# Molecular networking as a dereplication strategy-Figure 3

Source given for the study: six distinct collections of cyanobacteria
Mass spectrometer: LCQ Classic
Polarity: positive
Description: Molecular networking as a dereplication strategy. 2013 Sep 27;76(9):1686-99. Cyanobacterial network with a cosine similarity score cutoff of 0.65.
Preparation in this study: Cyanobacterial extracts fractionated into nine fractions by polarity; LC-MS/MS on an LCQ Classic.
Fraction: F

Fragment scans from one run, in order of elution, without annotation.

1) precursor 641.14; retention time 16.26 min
mz 220.97, intensity 73 / mz 265.04, intensity 68 / mz 291.10, intensity 116 / mz 323.00, intensity 82 / mz 355.13, intensity 68 / mz 366.95, intensity 66 / mz 374.97, intensity 70 / mz 377.04, intensity 154 / mz 467.12, intensity 91 / mz 507.21, intensity 112 / mz 525.10, intensity 95 / mz 531.08, intensity 121 / mz 545.27, intensity 94 / mz 549.15, intensity 767 / mz 563.18, intensity 403 / mz 581.24, intensity 333 / mz 623.18, intensity 999 / mz 641.08, intensity 83.

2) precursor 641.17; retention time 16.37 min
mz 209.07, intensity 92 / mz 221.08, intensity 194 / mz 276.86, intensity 95 / mz 341.00, intensity 74 / mz 355.10, intensity 86 / mz 359.15, intensity 88 / mz 363.98, intensity 88 / mz 377.06, intensity 104 / mz 505.13, intensity 78 / mz 507.07, intensity 127 / mz 531.07, intensity 144 / mz 535.09, intensity 112 / mz 545.25, intensity 134 / mz 549.10, intensity 999 / mz 563.14, intensity 641 / mz 581.17, intensity 240 / mz 623.19, intensity 854 / mz 641.13, intensity 91.

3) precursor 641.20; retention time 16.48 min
mz 220.90, intensity 177 / mz 285.16, intensity 79 / mz 323.03, intensity 71 / mz 342.94, intensity 71 / mz 377.16, intensity 137 / mz 383.03, intensity 115 / mz 415.30, intensity 70 / mz 417.13, intensity 104 / mz 433.01, intensity 69 / mz 483.15, intensity 62 / mz 507.00, intensity 166 / mz 523.22, intensity 62 / mz 531.06, intensity 120 / mz 545.20, intensity 100 / mz 549.08, intensity 833 / mz 563.14, intensity 376 / mz 581.17, intensity 171 / mz 623.18, intensity 999.

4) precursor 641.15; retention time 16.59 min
mz 221.08, intensity 93 / mz 236.98, intensity 84 / mz 273.09, intensity 132 / mz 293.05, intensity 74 / mz 321.12, intensity 106 / mz 322.64, intensity 58 / mz 345.00, intensity 54 / mz 359.07, intensity 82 / mz 383.00, intensity 81 / mz 405.23, intensity 85 / mz 441.03, intensity 59 / mz 507.00, intensity 59 / mz 545.32, intensity 84 / mz 549.10, intensity 999 / mz 563.04, intensity 245 / mz 581.18, intensity 137 / mz 605.18, intensity 71 / mz 623.11, intensity 770.

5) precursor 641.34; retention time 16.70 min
mz 196.86, intensity 88 / mz 209.11, intensity 95 / mz 260.99, intensity 131 / mz 322.97, intensity 97 / mz 387.03, intensity 80 / mz 423.02, intensity 92 / mz 443.01, intensity 120 / mz 471.19, intensity 68 / mz 478.98, intensity 106 / mz 507.14, intensity 149 / mz 525.09, intensity 127 / mz 535.15, intensity 81 / mz 549.14, intensity 999 / mz 563.12, intensity 217 / mz 581.08, intensity 188 / mz 599.14, intensity 73 / mz 623.25, intensity 619 / mz 641.30, intensity 116.

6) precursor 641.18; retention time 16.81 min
mz 243.99, intensity 93 / mz 285.81, intensity 124 / mz 302.96, intensity 246 / mz 322.96, intensity 281 / mz 343.23, intensity 100 / mz 364.07, intensity 301 / mz 377.04, intensity 214 / mz 390.88, intensity 174 / mz 467.00, intensity 150 / mz 483.01, intensity 126 / mz 506.95, intensity 125 / mz 509.13, intensity 116 / mz 521.20, intensity 120 / mz 549.11, intensity 999 / mz 563.14, intensity 858 / mz 581.25, intensity 458 / mz 605.16, intensity 116 / mz 623.20, intensity 616.

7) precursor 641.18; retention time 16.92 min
mz 234.93, intensity 123 / mz 259.16, intensity 137 / mz 327.16, intensity 117 / mz 354.95, intensity 165 / mz 377.13, intensity 120 / mz 405.28, intensity 163 / mz 443.06, intensity 120 / mz 460.76, intensity 227 / mz 488.98, intensity 191 / mz 503.35, intensity 125 / mz 506.64, intensity 123 / mz 507.28, intensity 151 / mz 544.84, intensity 218 / mz 548.98, intensity 999 / mz 562.91, intensity 201 / mz 581.28, intensity 226 / mz 605.12, intensity 132 / mz 623.31, intensity 569.

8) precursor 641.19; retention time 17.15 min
mz 210.94, intensity 262 / mz 220.68, intensity 300 / mz 250.93, intensity 245 / mz 265.18, intensity 233 / mz 272.96, intensity 260 / mz 369.15, intensity 190 / mz 377.08, intensity 221 / mz 384.98, intensity 193 / mz 388.46, intensity 195 / mz 431.12, intensity 226 / mz 461.08, intensity 288 / mz 507.18, intensity 216 / mz 523.18, intensity 242 / mz 531.15, intensity 189 / mz 548.94, intensity 947 / mz 563.10, intensity 716 / mz 581.26, intensity 441 / mz 623.10, intensity 999.

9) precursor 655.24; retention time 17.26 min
mz 217.09, intensity 93 / mz 221.10, intensity 76 / mz 228.76, intensity 76 / mz 264.97, intensity 81 / mz 284.85, intensity 71 / mz 318.87, intensity 76 / mz 359.06, intensity 126 / mz 414.96, intensity 96 / mz 457.32, intensity 82 / mz 497.26, intensity 179 / mz 531.08, intensity 94 / mz 536.41, intensity 84 / mz 539.02, intensity 72 / mz 545.11, intensity 163 / mz 563.17, intensity 999 / mz 577.11, intensity 116 / mz 595.18, intensity 469 / mz 623.24, intensity 226.

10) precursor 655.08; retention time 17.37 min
mz 208.91, intensity 138 / mz 246.55, intensity 174 / mz 328.87, intensity 114 / mz 351.05, intensity 172 / mz 355.16, intensity 121 / mz 360.97, intensity 275 / mz 387.13, intensity 166 / mz 415.05, intensity 118 / mz 424.78, intensity 143 / mz 497.02, intensity 160 / mz 507.34, intensity 161 / mz 563.15, intensity 999 / mz 577.33, intensity 197 / mz 595.29, intensity 251 / mz 623.24, intensity 390 / mz 636.84, intensity 154 / mz 649.49, intensity 122 / mz 655.34, intensity 154.

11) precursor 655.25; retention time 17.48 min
mz 202.84, intensity 110 / mz 264.83, intensity 133 / mz 270.61, intensity 94 / mz 273.08, intensity 67 / mz 305.11, intensity 327 / mz 337.28, intensity 111 / mz 358.80, intensity 80 / mz 360.99, intensity 81 / mz 364.06, intensity 131 / mz 369.44, intensity 75 / mz 377.07, intensity 181 / mz 379.04, intensity 81 / mz 415.39, intensity 251 / mz 472.06, intensity 97 / mz 479.09, intensity 146 / mz 563.23, intensity 999 / mz 595.34, intensity 269 / mz 623.05, intensity 104.

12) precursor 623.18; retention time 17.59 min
mz 237.29, intensity 137 / mz 260.87, intensity 67 / mz 263.02, intensity 103 / mz 306.73, intensity 117 / mz 325.03, intensity 147 / mz 329.11, intensity 95 / mz 363.94, intensity 101 / mz 376.75, intensity 69 / mz 457.09, intensity 82 / mz 471.04, intensity 251 / mz 471.96, intensity 79 / mz 489.15, intensity 95 / mz 507.07, intensity 104 / mz 531.00, intensity 755 / mz 545.13, intensity 160 / mz 563.04, intensity 999 / mz 604.98, intensity 91 / mz 614.66, intensity 162.
